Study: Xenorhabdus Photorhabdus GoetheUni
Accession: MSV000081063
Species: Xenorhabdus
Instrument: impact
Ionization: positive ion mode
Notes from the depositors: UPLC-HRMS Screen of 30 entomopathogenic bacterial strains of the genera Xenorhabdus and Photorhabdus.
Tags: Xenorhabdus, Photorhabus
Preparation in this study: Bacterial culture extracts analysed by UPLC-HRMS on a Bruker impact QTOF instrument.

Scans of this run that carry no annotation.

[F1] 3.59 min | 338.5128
312.1529	0.183
298.1540	0.132
274.1532	0.132
266.1602	0.108
245.1683	0.128
244.1656	1.000
240.1260	0.256
226.1545	0.135
226.1280	0.306
217.1335	0.157
147.1119	0.216
129.1008	0.257
110.0697	0.591
104.0510	0.129

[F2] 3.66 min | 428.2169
428.2155	0.080
423.2154	0.108
422.8826	0.260
422.2137	1.000
380.6729	0.216
380.1714	0.620
366.1740	0.091
356.1808	0.134
324.6544	0.096
314.1711	0.261
302.1444	0.092
296.1609	0.111
269.1064	0.123
217.1182	0.351

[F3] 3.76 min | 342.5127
244.1649	0.666
232.1278	0.388
226.1549	0.296
147.1120	0.455
143.1168	0.229
130.0858	0.321
130.0480	0.267
129.1011	0.758
122.0695	0.632
120.0797	1.000
116.0686	0.304
112.0850	0.242
110.0704	0.710
95.0586	0.731

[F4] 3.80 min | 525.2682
316.1747	0.018
315.1737	0.181
314.1706	1.000
308.1969	0.024
245.1304	0.023
244.1290	0.264
218.1210	0.047
217.1182	0.364
211.1432	0.123
195.1122	0.031
183.1492	0.128
147.0754	0.041
126.0544	0.040
110.0705	0.022

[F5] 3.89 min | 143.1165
130.0429	0.480
129.0430	0.471
128.0507	0.892
126.0459	0.353
119.9613	0.333
118.9626	0.353
118.0643	0.402
117.9581	0.304
117.0572	1.000
115.0521	0.559
105.0209	0.471
101.0394	0.363
97.9667	0.716
95.0488	0.343

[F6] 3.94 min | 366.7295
253.9964	0.161
251.1508	0.103
226.1541	0.123
223.1546	0.328
212.1397	0.097
178.1333	0.178
169.1324	0.101
158.0596	0.097
136.0749	0.126
130.0629	0.219
129.1015	0.304
120.0787	0.220
111.0739	0.104
110.0692	1.000

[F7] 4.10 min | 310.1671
286.1652	0.059
251.1211	0.042
245.1685	0.126
245.1484	0.077
245.1286	0.114
244.1651	1.000
226.1550	0.110
217.1336	0.234
147.1118	0.267
130.0847	0.122
129.1007	0.182
120.0793	0.111
106.0472	0.050
104.0510	0.878

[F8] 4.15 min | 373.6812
259.0749	0.174
244.1648	1.000
226.1552	0.252
217.1327	0.384
211.1436	0.290
195.0755	0.685
167.0815	0.726
147.1116	0.461
139.0854	0.162
136.0738	0.248
130.0837	0.182
129.1010	0.525
120.0791	0.359
110.0690	0.216

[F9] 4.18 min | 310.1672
286.1651	0.069
245.1678	0.135
245.1493	0.092
245.1285	0.116
244.1652	1.000
226.1547	0.109
217.1335	0.243
147.1117	0.250
130.0849	0.097
129.1008	0.167
120.0792	0.120
106.0468	0.044
104.0509	0.853
101.1057	0.041

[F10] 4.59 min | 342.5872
336.9100	0.420
330.1992	0.176
317.0558	0.302
299.0476	0.445
290.1846	0.175
289.1818	0.396
245.1688	0.185
215.1398	0.177
173.1252	0.188
129.1006	0.326
127.0841	0.434
120.0800	0.300
116.0687	1.000
110.0693	0.636

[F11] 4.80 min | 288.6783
252.1528	0.050
251.1497	0.396
224.1577	0.047
223.1550	0.416
206.1288	0.042
183.1490	0.029
178.1336	0.133
138.0650	0.046
131.0667	0.037
130.0635	0.037
117.0721	0.041
116.0690	0.779
111.0729	0.057
110.0695	1.000

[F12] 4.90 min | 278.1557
257.1968	0.218
228.1353	0.308
221.0944	0.189
220.0879	0.868
205.1006	0.269
201.0461	0.202
200.1392	0.763
166.0864	0.243
149.0990	0.311
141.0994	0.251
132.0999	0.212
130.0841	0.211
130.0638	0.260
129.1008	1.000

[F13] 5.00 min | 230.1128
215.1062	0.364
200.1029	0.408
173.0593	0.205
159.0439	1.000
158.0809	0.415
149.0585	0.232
145.0635	0.177
140.0693	0.172
139.0852	0.262
131.0479	0.369
122.0586	0.309
112.0839	0.193
103.0525	0.674
100.0739	0.151

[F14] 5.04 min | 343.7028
311.1821	0.135
230.1570	0.119
229.1542	1.000
217.1332	0.062
214.1293	0.538
197.1029	0.156
186.1346	0.082
169.1082	0.155
157.1077	0.096
156.0936	0.106
155.0803	0.078
142.0963	0.283
120.0792	0.094
112.0853	0.152

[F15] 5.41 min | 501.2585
501.2580	0.030
408.1927	0.021
365.2180	0.073
337.2236	0.069
261.1227	0.038
233.1279	0.024
231.1164	0.092
230.1132	1.000
213.0866	0.092
183.1489	0.031
155.0806	0.027
136.0744	0.038
133.0594	0.040
116.0691	0.123

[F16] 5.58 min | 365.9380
365.9380	1.000
362.2757	0.135
361.9423	0.537
361.2729	0.027
360.2631	0.130
359.9341	0.040
356.2670	0.080
355.9370	0.045
342.1814	0.038
257.1972	0.029
130.1055	0.031
129.1005	0.211
120.0792	0.027
116.0686	0.160

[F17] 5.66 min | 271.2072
271.2072	0.433
267.2020	0.041
266.9513	0.076
258.1822	0.038
257.1964	0.085
242.1848	0.040
216.1347	0.047
155.0620	0.058
147.1120	0.077
130.1030	0.059
130.0850	0.083
129.1010	1.000
101.1059	0.048
95.0840	0.056

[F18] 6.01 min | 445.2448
399.2021	0.455
384.2314	0.160
383.2284	0.970
314.1791	0.124
286.1758	0.250
263.1386	0.438
245.1283	0.364
236.1468	0.135
235.1438	0.996
230.1576	0.124
229.1544	1.000
217.1331	0.320
155.0803	0.210
136.0744	0.973

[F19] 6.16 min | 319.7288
213.1381	0.081
212.1749	0.035
209.1065	0.026
196.1121	0.046
195.1486	0.036
167.1554	0.023
141.1120	0.045
131.0667	0.106
130.0638	1.000
129.1012	0.035
128.1059	0.042
124.0863	0.042
99.0900	0.167
98.0820	0.030

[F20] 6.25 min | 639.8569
409.2891	0.272
397.2090	0.225
360.1898	0.197
342.2394	0.246
326.2067	0.431
263.1390	0.169
245.1138	0.348
244.1274	0.529
230.1139	0.379
229.1543	1.000
211.1453	0.209
132.1018	0.150
129.1013	0.178
116.0692	0.501

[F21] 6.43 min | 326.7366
254.1964	0.026
227.1532	0.059
212.1763	0.037
195.1482	0.018
167.1541	0.019
156.1015	0.019
144.0427	0.021
141.1117	0.028
131.0673	0.101
130.0637	1.000
129.1019	0.022
128.1062	0.042
124.0858	0.031
99.0898	0.122

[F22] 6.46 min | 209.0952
185.0712	0.164
183.1491	0.114
169.0743	0.111
168.0648	0.135
167.0610	1.000
154.0724	0.312
140.0496	0.372
135.0885	0.128
135.0422	0.164
117.0684	0.109
114.0901	0.171
105.0700	0.107
103.0527	0.414
98.0585	0.341

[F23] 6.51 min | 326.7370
325.2096	0.128
324.2068	0.561
306.1958	0.042
292.1810	0.060
227.1544	0.061
212.1758	0.037
195.1483	0.023
165.1385	0.040
156.1007	0.024
141.1126	0.030
131.0674	0.085
130.0638	1.000
128.1057	0.045
99.0896	0.124

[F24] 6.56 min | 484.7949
484.7948	0.148
473.2755	0.284
409.2912	0.130
397.2447	0.339
346.2145	0.319
345.7133	1.000
342.1814	0.129
326.2075	0.157
298.1782	0.175
297.6877	0.359
297.1863	0.920
229.1546	0.125
132.1007	0.924
120.0789	0.141

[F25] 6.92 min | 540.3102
508.2764	0.097
473.2766	0.149
412.9523	0.102
409.2894	0.133
409.2078	0.103
385.2685	0.116
374.2695	0.377
373.9345	0.631
295.1886	0.088
245.1137	0.090
232.1350	0.098
131.0673	0.100
130.0641	1.000
116.0689	0.113

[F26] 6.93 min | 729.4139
729.4081	0.187
630.3688	0.186
583.3182	0.315
463.7528	0.211
345.1867	0.282
344.1817	1.000
326.2061	0.241
245.1157	0.159
230.1137	0.172
229.1528	0.212
228.1326	0.159
200.1376	0.195
130.0634	0.416
116.0697	0.224

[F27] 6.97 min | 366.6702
288.0904	0.153
270.0787	0.171
260.1160	0.084
254.1142	0.063
251.1075	0.757
227.1032	0.095
223.1809	0.080
216.0323	0.057
177.1406	0.068
132.0801	0.097
131.0701	0.117
130.0636	1.000
129.1022	0.189
95.0830	0.076

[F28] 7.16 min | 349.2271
349.2299	0.051
228.1396	0.122
221.1736	0.072
220.1700	0.398
190.1593	0.117
158.0604	0.114
144.0812	0.053
131.0668	0.074
130.0639	1.000
129.1012	0.074
120.0801	0.028
106.0722	0.042
105.0683	0.362
98.0941	0.040

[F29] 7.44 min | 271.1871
271.1888	1.000
241.1000	0.030
214.1220	0.030
214.0861	0.239
193.8718	0.032
186.0907	0.150
169.0670	0.027
160.0237	0.035
130.0648	0.065
129.1039	0.027
118.0914	0.034
114.0909	0.026
105.0704	0.029
95.0808	0.030

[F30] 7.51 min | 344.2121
344.2129	0.113
235.0752	0.031
228.1564	0.137
227.1541	1.000
212.1290	0.048
207.0809	0.032
200.1252	0.041
199.1225	0.250
198.1154	0.036
185.1074	0.061
171.0914	0.077
130.0633	0.030
129.0999	0.056
105.0321	0.027

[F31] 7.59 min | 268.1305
268.1308	0.052
217.0373	0.028
203.0869	0.032
198.0225	0.035
143.0000	0.074
132.0707	0.128
131.0672	0.822
130.0639	1.000
129.1003	0.047
124.9886	0.040
117.0559	0.033
105.0680	0.069
104.0556	0.105
103.0525	0.028

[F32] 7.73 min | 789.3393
417.1460	0.059
416.1492	0.312
415.1437	1.000
413.1500	0.101
360.1918	0.047
317.0708	0.038
302.0755	0.040
301.0744	0.136
300.0685	0.029
299.0611	0.091
268.1284	0.029
131.0831	0.028
130.0655	0.039
124.0791	0.032

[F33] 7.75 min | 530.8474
530.8486	0.099
440.2518	0.047
410.2961	0.074
409.2912	0.428
367.2702	0.084
284.1049	0.080
268.1285	0.060
245.1314	0.131
244.1293	1.000
177.1138	0.043
147.0748	0.086
133.0842	0.151
130.0625	0.084
102.0652	0.057

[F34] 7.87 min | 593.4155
593.4163	0.678
465.3635	0.204
464.3583	0.896
463.3501	0.503
462.3432	0.481
420.2967	0.193
407.2890	0.164
179.1544	0.659
177.1373	0.194
152.1296	1.000
151.1213	0.234
137.1060	0.273
133.0843	0.189
124.0986	0.255

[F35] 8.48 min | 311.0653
311.0635	0.256
275.0170	0.127
239.0781	0.334
221.0954	0.198
205.0983	0.161
203.0860	0.316
194.1024	0.143
193.1020	0.373
192.0917	0.133
191.0859	0.124
178.0792	0.201
143.0483	0.495
131.0471	0.127
115.0523	1.000

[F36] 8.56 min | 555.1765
289.0806	0.183
229.1519	0.141
191.1289	0.157
177.1123	0.501
160.1092	0.145
153.1006	0.217
146.0923	0.396
133.0848	1.000
131.0873	0.378
124.0795	0.446
109.0737	0.261
103.0729	0.152
102.0656	0.728
101.0579	0.180

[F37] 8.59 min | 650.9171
338.2067	0.168
239.1391	0.295
191.1283	0.139
177.1118	0.408
168.1030	0.192
153.0998	0.183
147.1008	0.140
146.0919	0.190
133.0846	1.000
131.0869	0.328
124.0796	0.276
109.0733	0.214
103.0732	0.148
102.0655	0.391

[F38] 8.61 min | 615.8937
615.8958	1.000
566.3640	0.116
381.2488	0.089
268.1654	0.088
177.1119	0.193
169.0963	0.096
153.1001	0.078
147.1001	0.067
146.0923	0.070
133.0847	0.349
131.0873	0.077
124.0792	0.139
109.0732	0.079
102.0657	0.092

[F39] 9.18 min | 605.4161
605.4174	1.000
321.2154	0.182
320.2116	0.888
177.1129	0.100
153.1005	0.063
147.0998	0.054
146.0931	0.042
133.0852	0.259
131.0867	0.050
129.0898	0.037
124.0794	0.067
109.0735	0.062
103.0735	0.040
102.0660	0.032

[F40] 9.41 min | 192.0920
192.0895	0.931
190.0771	0.307
189.0696	1.000
178.0788	0.349
165.0701	0.212
153.0511	0.217
135.0432	0.370
131.9639	0.233
131.9495	0.222
130.9589	0.328
130.0656	0.376
125.0699	0.238
107.0469	0.593
105.0343	0.228

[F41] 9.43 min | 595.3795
524.8434	0.192
355.2415	0.185
354.2380	0.369
241.1550	0.783
191.1273	0.376
177.1124	0.388
160.1086	0.219
147.1003	0.304
133.0845	1.000
131.0872	0.288
129.0898	0.185
124.0788	0.200
116.0815	0.204
102.0649	0.253

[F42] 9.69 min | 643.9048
643.9069	0.266
625.4097	0.085
451.2906	0.323
339.2106	0.201
338.2071	1.000
324.1926	0.080
310.2120	0.422
296.1961	0.069
286.1754	0.071
240.1422	0.129
239.1386	0.938
168.1018	0.666
140.1057	0.251
133.0845	0.093

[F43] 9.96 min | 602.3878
587.3989	0.347
586.3958	0.952
558.4016	0.304
487.3275	0.302
473.3114	0.524
374.2431	0.935
360.2279	0.273
326.2429	0.490
261.1595	1.000
233.1648	0.539
227.1751	0.491
213.1594	0.823
185.1647	0.460
120.0790	0.369

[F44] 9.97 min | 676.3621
673.3994	0.021
672.8983	0.040
672.3904	0.015
671.8923	0.013
633.3659	0.022
632.3632	0.092
631.3621	0.325
630.4391	0.017
630.3594	1.000
610.3836	0.047
609.3799	0.160
608.3770	0.293
467.2931	0.015
133.0843	0.014

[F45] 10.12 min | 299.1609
299.1603	0.414
235.1102	0.376
231.8968	0.296
220.0879	0.941
205.1061	0.274
193.0520	0.301
192.0924	1.000
191.0853	0.280
153.1261	0.667
135.1158	0.538
126.0219	0.258
124.1239	0.280
107.0830	0.333
97.0996	0.365

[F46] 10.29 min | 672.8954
672.8979	1.000
671.3945	0.019
670.8929	0.056
670.3893	0.123
669.8898	0.160
662.4101	0.028
661.9072	0.034
451.2919	0.022
339.2112	0.020
338.2062	0.084
310.2118	0.031
239.1389	0.084
168.1021	0.053
140.1052	0.021

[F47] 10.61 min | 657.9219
657.9233	0.392
451.2921	0.247
366.2372	0.149
352.2219	0.177
339.2091	0.194
338.2071	0.905
310.2128	0.302
286.1774	0.106
267.1695	0.100
240.1438	0.099
239.1386	1.000
196.1333	0.144
168.1017	0.595
140.1052	0.158

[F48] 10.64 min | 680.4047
680.4074	1.000
677.8964	0.049
677.4004	0.118
676.8983	0.113
631.3719	0.050
630.8691	0.084
630.3701	0.156
338.2061	0.086
310.2110	0.037
240.1443	0.041
239.1387	0.137
169.1059	0.031
168.1018	0.158
140.1056	0.096

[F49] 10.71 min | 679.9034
679.9063	1.000
678.3994	0.015
677.9023	0.051
677.3981	0.085
676.8980	0.112
669.4176	0.034
668.9130	0.030
630.8777	0.016
630.3718	0.014
338.2074	0.055
310.2131	0.019
239.1378	0.057
168.1018	0.025
140.1055	0.019

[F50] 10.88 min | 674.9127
674.9138	0.227
668.9122	0.109
664.9227	0.120
664.4279	0.260
663.9236	0.303
477.3049	0.160
365.2257	0.135
364.2215	0.670
352.2220	0.146
336.2273	0.285
265.1542	0.835
239.1384	0.115
194.1174	1.000
166.1222	0.511

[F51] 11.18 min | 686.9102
686.9141	1.000
684.9073	0.041
684.4033	0.068
683.9061	0.127
676.4238	0.023
675.9221	0.035
366.2365	0.033
352.2263	0.018
338.2091	0.016
267.1706	0.037
239.1386	0.043
196.1333	0.017
182.1167	0.021
168.1010	0.016

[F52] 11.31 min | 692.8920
692.8961	1.000
688.4154	0.440
687.9128	0.180
402.2284	0.136
401.7225	0.314
401.2260	0.142
400.7234	0.140
366.2379	0.179
267.1692	0.184
215.1379	0.141
196.1326	0.289
182.1166	0.219
168.1386	0.264
133.0834	0.195

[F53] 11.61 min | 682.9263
682.9304	0.329
672.9438	0.078
672.4426	0.207
671.9375	0.228
479.3220	0.351
367.2406	0.154
366.2390	0.747
339.2510	0.082
338.2445	0.330
268.1743	0.118
267.1703	1.000
197.1362	0.075
196.1337	0.483
168.1385	0.183

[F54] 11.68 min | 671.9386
380.2533	0.327
366.2383	0.444
352.2586	0.231
338.2423	0.204
286.1767	0.221
281.1859	0.564
267.1699	1.000
253.1543	0.157
215.1395	0.151
210.1479	0.694
196.1326	0.866
182.1535	0.226
182.1174	0.183
168.1379	0.324

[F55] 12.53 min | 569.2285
569.2297	1.000
487.1309	0.105
477.1722	0.242
423.1356	0.092
421.1485	0.126
371.2320	0.141
328.2069	0.092
314.9373	0.113
301.2070	0.160
227.9486	0.098
226.9496	0.455
158.9645	0.248
133.0824	0.263
124.0800	0.122

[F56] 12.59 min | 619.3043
619.3052	1.000
598.3289	0.020
585.2153	0.020
575.1559	0.027
446.2339	0.025
397.4777	0.019
284.2856	0.021
263.1299	0.027
199.1092	0.022
171.1163	0.020
133.0825	0.048
120.0857	0.051
119.0836	0.194
109.0967	0.020

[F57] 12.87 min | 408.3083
266.1719	0.235
251.1807	0.132
250.1778	1.000
248.1617	0.116
221.1750	0.299
206.1507	0.117
192.1353	0.099
178.1206	0.319
164.1049	0.184
150.0871	0.118
137.0801	0.120
136.0709	0.103
122.0564	0.101
108.0408	0.137

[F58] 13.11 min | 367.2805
367.2854	0.784
364.2794	0.485
328.2899	0.516
281.0991	0.433
255.0819	0.381
252.8814	0.577
195.0638	0.547
191.0294	0.381
184.8887	1.000
152.1005	0.361
149.1311	0.433
141.1142	0.876
105.0340	0.412
95.0847	0.392

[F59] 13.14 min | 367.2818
367.2812	1.000
365.3076	0.120
285.0116	0.096
244.8820	0.094
202.0601	0.106
195.0582	0.098
184.8896	0.209
177.1125	0.094
164.9676	0.110
141.1125	0.112
139.0006	0.185
133.0853	0.133
131.1033	0.092
109.1007	0.098

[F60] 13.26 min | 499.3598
499.3598	1.000
459.8158	0.010
385.2062	0.011
284.2645	0.070
283.2630	0.026
283.1749	0.028
273.3326	0.010
226.9512	0.111
184.8891	0.029
158.9648	0.076
157.0817	0.019
133.0820	0.012
129.9848	0.012
107.9648	0.014

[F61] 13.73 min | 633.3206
633.3237	1.000
631.4672	0.127
381.2984	0.108
318.2391	0.087
311.2944	0.080
283.2602	0.131
264.1281	0.112
236.1263	0.096
226.9509	0.497
158.9676	0.098
150.0884	0.089
133.0824	0.109
120.0858	0.193
119.0842	0.902

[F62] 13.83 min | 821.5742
723.5049	0.050
722.4993	0.132
682.4765	0.051
681.4705	0.137
679.4530	0.038
547.3964	0.032
226.9517	0.062
142.1149	0.098
141.1122	1.000
120.0869	0.083
119.0839	0.614
113.0889	0.028
112.0852	0.336
98.0690	0.046

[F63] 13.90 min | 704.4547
704.4565	1.000
683.4766	0.027
570.3826	0.012
569.3776	0.011
430.9092	0.020
362.9291	0.031
263.1284	0.015
226.9517	0.108
158.9638	0.019
129.0549	0.028
121.0907	0.023
120.0875	0.151
119.0840	0.397
111.0419	0.011

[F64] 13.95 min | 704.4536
704.4564	1.000
683.4772	0.034
682.4687	0.012
569.3789	0.011
419.1834	0.017
362.9272	0.015
226.9510	0.076
158.9635	0.012
135.0788	0.019
129.0532	0.018
121.0916	0.022
120.0872	0.163
119.0838	0.429
111.0416	0.016

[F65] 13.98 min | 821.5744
723.5018	0.068
722.4984	0.171
682.4751	0.066
681.4714	0.163
679.4545	0.042
146.0950	0.033
142.1151	0.075
141.1121	1.000
133.0633	0.034
120.0875	0.050
119.0840	0.540
112.0853	0.318
111.0427	0.026
98.0696	0.051

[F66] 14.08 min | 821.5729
723.5035	0.070
722.4987	0.138
682.4754	0.073
681.4719	0.149
679.4565	0.043
588.4244	0.025
146.0958	0.034
142.1153	0.079
141.1123	1.000
133.0640	0.031
120.0874	0.053
119.0839	0.551
112.0852	0.303
98.0693	0.048

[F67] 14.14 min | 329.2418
329.2421	1.000
327.3820	0.156
326.3772	0.179
326.3430	0.136
296.1466	0.159
287.7934	0.240
285.2766	0.364
184.8896	0.146
173.1339	0.136
150.0569	0.230
129.9862	0.195
109.0980	0.192
101.0594	0.162
100.0753	0.182

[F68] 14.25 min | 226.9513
184.2083	0.375
183.0875	0.391
173.1353	0.344
153.9729	0.438
137.9625	0.430
128.9649	0.438
126.9675	0.680
118.9662	0.539
115.9463	0.406
114.9465	0.578
114.0905	0.375
97.9434	0.828
96.9353	1.000
96.0788	0.336

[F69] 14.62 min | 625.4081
608.3895	0.088
607.3903	0.127
552.3333	0.056
551.3281	0.186
496.2686	0.111
495.2655	0.222
439.2015	0.118
362.9267	0.052
265.9629	0.059
226.9511	0.254
216.9222	0.052
158.9640	0.094
129.9862	0.051
119.0838	1.000

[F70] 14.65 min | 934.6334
749.4230	0.091
693.3668	0.111
581.2332	0.090
527.2962	0.168
471.2359	0.180
430.9136	0.126
415.1741	0.142
401.9372	0.076
388.8521	0.076
362.9266	0.116
265.9633	0.142
259.1681	0.231
226.9513	1.000
158.9639	0.247

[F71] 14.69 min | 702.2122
429.0878	0.341
371.1012	0.490
362.9251	0.295
359.0274	0.205
356.0709	0.367
355.0705	0.862
341.0181	0.288
299.0627	0.272
297.0810	0.229
281.0509	0.326
226.9510	1.000
223.0639	0.491
158.9644	0.258
119.0849	0.354

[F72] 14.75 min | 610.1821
415.0358	0.096
357.0672	0.220
356.0704	0.280
355.0695	1.000
299.0606	0.141
285.0102	0.117
281.0509	0.251
266.9990	0.165
265.9617	0.090
239.0940	0.158
226.9507	0.100
221.0843	0.266
149.0442	0.169
147.0635	0.195

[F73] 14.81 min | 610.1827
610.1881	0.082
400.9851	0.094
357.0666	0.221
356.0703	0.326
355.0697	1.000
299.0615	0.165
285.0089	0.102
281.0508	0.236
266.9992	0.192
239.0943	0.161
222.0839	0.089
221.0844	0.293
149.0434	0.159
147.0645	0.166
